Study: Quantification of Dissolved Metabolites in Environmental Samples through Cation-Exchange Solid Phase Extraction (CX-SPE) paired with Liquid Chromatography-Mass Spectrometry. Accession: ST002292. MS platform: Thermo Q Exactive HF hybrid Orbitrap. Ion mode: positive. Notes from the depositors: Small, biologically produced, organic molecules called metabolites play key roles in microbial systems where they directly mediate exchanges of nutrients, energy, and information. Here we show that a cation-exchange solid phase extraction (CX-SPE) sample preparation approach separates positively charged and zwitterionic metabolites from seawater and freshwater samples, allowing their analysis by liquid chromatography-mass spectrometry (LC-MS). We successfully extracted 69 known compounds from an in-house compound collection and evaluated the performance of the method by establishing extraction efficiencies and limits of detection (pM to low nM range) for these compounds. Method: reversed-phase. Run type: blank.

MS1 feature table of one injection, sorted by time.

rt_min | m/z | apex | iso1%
8.60 | 92.523 | 3.9e4 | -
8.60 | 102.092 | 1.7e5 | -
8.60 | 341.233 | 4.8e4 | -
8.60 | 311.155 | 4.3e4 | -
8.62 | 271.003 | 1.3e5 | -
8.62 | 245.175 | 4.9e4 | -
8.62 | 455.207 | 4.4e4 | -
8.62 | 323.222 | 4.4e4 | -
8.63 | 151.005 | 4.6e4 | -
8.63 | 124.041 | 1.3e5 | -
8.63 | 222.530 | 6.5e4 | -
8.63 | 127.112 | 3.9e4 | -
8.64 | 215.164 | 6.5e4 | -
8.64 | 188.599 | 4.7e4 | -
8.64 | 233.108 | 4.4e4 | -
8.64 | 335.128 | 6.6e4 | -
8.65 | 450.140 | 2.5e5 | 23
8.65 | 478.172 | 1.8e5 | 28
8.65 | 455.096 | 8.7e4 | -
8.65 | 241.086 | 5.7e4 | -
8.65 | 333.206 | 4.8e4 | -
8.65 | 400.140 | 4.4e4 | -
8.66 | 326.139 | 3.8e4 | -
8.66 | 102.092 | 1.7e5 | -
8.66 | 201.589 | 3.9e4 | -
8.67 | 456.218 | 4.4e4 | -
8.68 | 382.057 | 5.3e4 | -
8.68 | 351.217 | 4.4e4 | -
8.69 | 199.988 | 1.8e5 | -
8.69 | 312.943 | 4.2e4 | -
8.69 | 226.123 | 2.7e5 | 20
8.69 | 123.551 | 8.7e4 | -
8.69 | 277.180 | 4.5e4 | -
8.70 | 418.238 | 5.9e4 | -
8.70 | 470.233 | 5.1e4 | -
8.70 | 183.989 | 4.2e4 | -
8.71 | 183.081 | 1.5e5 | 16
8.71 | 209.077 | 1.2e5 | -
8.71 | 111.538 | 4.1e4 | -
8.71 | 237.091 | 1.6e5 | 19
8.71 | 319.133 | 7.3e4 | -
8.71 | 340.212 | 6.0e4 | -
8.72 | 343.296 | 1.4e5 | -
8.72 | 255.102 | 9.1e4 | -
8.72 | 277.144 | 4.1e4 | -
8.73 | 129.555 | 5.4e4 | -
8.73 | 334.144 | 5.1e4 | -
8.73 | 183.989 | 4.0e4 | -
8.74 | 290.964 | 1.2e5 | -
8.74 | 181.014 | 4.4e4 | -
8.74 | 432.239 | 3.9e4 | -
8.75 | 355.246 | 9.6e4 | -
8.75 | 350.291 | 4.2e4 | -
8.76 | 279.232 | 2.4e5 | 20
8.76 | 315.253 | 1.2e5 | -
8.76 | 206.622 | 6.8e4 | -
8.76 | 121.029 | 6.4e4 | -
8.76 | 149.060 | 1.1e5 | -
8.76 | 222.530 | 6.2e4 | -
8.76 | 199.081 | 4.9e4 | -
8.77 | 178.568 | 7.2e4 | -
8.77 | 235.076 | 6.9e4 | -
8.77 | 426.207 | 5.3e4 | -
8.77 | 253.086 | 4.8e4 | -
8.77 | 126.006 | 6.2e4 | -
8.77 | 111.522 | 3.8e4 | -
8.78 | 335.128 | 9.5e4 | -
8.78 | 222.532 | 5.3e4 | -
8.78 | 180.575 | 3.8e4 | -
8.79 | 124.041 | 1.2e5 | -
8.79 | 101.980 | 5.1e4 | -
8.80 | 102.092 | 1.7e5 | -
8.80 | 214.122 | 3.8e4 | -
8.81 | 390.155 | 3.9e4 | -
8.82 | 353.215 | 9.0e4 | -
8.82 | 102.014 | 2.7e5 | -
8.82 | 183.081 | 3.9e4 | -
8.83 | 399.211 | 1.2e5 | 26
8.84 | 230.248 | 1.1e5 | -
8.85 | 331.191 | 1.1e5 | 26
8.86 | 167.549 | 1.3e5 | 17
8.86 | 186.185 | 8.9e4 | -
8.86 | 102.088 | 4.4e4 | -
8.86 | 101.980 | 5.3e4 | -
8.87 | 156.991 | 1.2e5 | -
8.87 | 304.010 | 4.1e4 | -
8.87 | 209.077 | 1.0e5 | -
8.88 | 442.202 | 5.7e4 | -
8.89 | 376.270 | 4.0e4 | -
8.89 | 315.196 | 4.5e4 | -
8.89 | 217.122 | 4.4e4 | -
8.89 | 294.197 | 3.8e4 | -
8.90 | 102.092 | 1.6e5 | -
8.90 | 124.041 | 1.2e5 | -
8.91 | 460.911 | 9.0e4 | -
8.91 | 432.915 | 4.9e4 | -
8.91 | 346.057 | 4.1e4 | -
8.91 | 434.912 | 7.4e4 | -
8.91 | 469.921 | 7.0e4 | -
8.91 | 419.885 | 3.8e4 | -
8.92 | 339.153 | 1.6e5 | 27
8.92 | 209.077 | 1.0e5 | -
8.92 | 308.259 | 1.3e5 | 18
8.93 | 102.092 | 1.7e5 | -
8.96 | 135.097 | 1.8e5 | -
8.96 | 181.014 | 4.1e4 | -
8.96 | 192.096 | 1.7e5 | -
8.96 | 359.243 | 7.2e4 | -
8.96 | 193.102 | 7.0e4 | -
8.96 | 313.179 | 6.4e4 | -
8.96 | 199.566 | 3.9e4 | -
8.97 | 465.201 | 7.7e4 | -
8.97 | 315.188 | 4.9e4 | -
8.97 | 209.077 | 1.0e5 | -
8.97 | 307.097 | 8.6e4 | -
8.98 | 94.546 | 1.1e5 | -
8.98 | 362.124 | 9.3e4 | -
8.98 | 207.175 | 1.3e5 | -
8.98 | 207.607 | 6.8e4 | -
8.98 | 390.155 | 5.9e4 | -
8.98 | 498.120 | 5.5e4 | 48
8.99 | 187.094 | 7.0e4 | -
8.99 | 319.133 | 2.4e5 | 23
8.99 | 467.186 | 5.1e4 | -
9.00 | 433.184 | 8.0e4 | -
9.00 | 439.201 | 6.0e4 | -
9.01 | 102.092 | 1.8e5 | -
9.01 | 124.041 | 1.1e5 | -
9.01 | 228.105 | 7.4e4 | -
9.01 | 502.223 | 5.6e4 | -
9.01 | 382.165 | 4.7e4 | -
9.01 | 183.989 | 4.0e4 | -
9.03 | 111.522 | 4.2e4 | -
9.04 | 102.092 | 1.6e5 | -
9.04 | 437.044 | 8.8e4 | 30
9.04 | 196.152 | 5.3e4 | -
9.04 | 200.033 | 2.7e5 | -
9.04 | 222.530 | 6.6e4 | -
9.05 | 102.014 | 2.5e5 | -
9.05 | 227.201 | 6.2e4 | -
9.06 | 181.015 | 4.4e4 | -
9.06 | 335.128 | 4.0e4 | -
9.06 | 348.160 | 6.9e4 | -
9.06 | 183.989 | 4.3e4 | -
9.07 | 420.129 | 4.3e4 | -
9.07 | 241.174 | 4.2e4 | -
9.08 | 329.006 | 7.6e4 | -
9.08 | 327.009 | 7.1e4 | -
9.08 | 255.196 | 5.4e4 | -
9.09 | 209.190 | 1.4e5 | 18
9.09 | 208.615 | 8.8e4 | -
9.09 | 222.533 | 5.8e4 | -
9.10 | 124.042 | 1.2e5 | -
9.10 | 426.207 | 6.0e4 | -
9.10 | 188.102 | 4.9e4 | -
9.11 | 272.259 | 8.5e4 | -
9.11 | 108.023 | 4.9e4 | -
9.11 | 301.285 | 4.5e4 | -
9.11 | 228.120 | 4.4e4 | -
9.11 | 293.211 | 3.8e4 | -
9.12 | 421.318 | 2.6e5 | 21
9.12 | 272.222 | 1.3e5 | -
9.12 | 226.180 | 4.8e4 | -
9.12 | 102.088 | 4.0e4 | -
9.12 | 254.212 | 7.9e4 | -
9.12 | 398.242 | 7.1e4 | -
9.12 | 103.532 | 6.3e4 | -
9.14 | 440.063 | 6.3e4 | -
9.14 | 228.139 | 3.9e4 | -
9.15 | 227.064 | 5.8e4 | -
9.15 | 198.185 | 4.7e4 | -
9.16 | 460.212 | 1.2e5 | 24
9.16 | 101.980 | 4.9e4 | -
9.16 | 425.175 | 4.2e4 | -
9.16 | 124.041 | 1.2e5 | -
9.17 | 234.186 | 7.9e4 | -
9.18 | 156.991 | 1.3e5 | -
9.18 | 287.165 | 5.5e4 | -
9.18 | 442.202 | 4.2e4 | -
9.18 | 318.301 | 6.2e4 | -
9.19 | 412.191 | 3.9e4 | -
9.19 | 295.191 | 1.3e5 | 25
9.20 | 331.133 | 2.3e5 | 23
9.20 | 102.092 | 1.8e5 | -
9.20 | 94.547 | 7.8e4 | -
9.20 | 208.099 | 4.5e4 | -
9.20 | 311.158 | 1.8e5 | -
9.20 | 259.166 | 1.7e5 | -
9.20 | 453.174 | 8.4e4 | -
9.20 | 255.586 | 5.2e4 | -
9.21 | 448.218 | 2.9e5 | 21
9.21 | 334.234 | 2.7e5 | 21
9.21 | 476.250 | 1.7e5 | 19
9.21 | 431.192 | 1.3e5 | 21
9.21 | 233.211 | 4.8e4 | -
9.22 | 440.171 | 1.5e5 | 32
9.22 | 269.175 | 1.1e5 | 22
9.22 | 286.202 | 6.9e4 | -
9.22 | 314.233 | 4.5e4 | -
9.22 | 468.203 | 5.6e4 | -
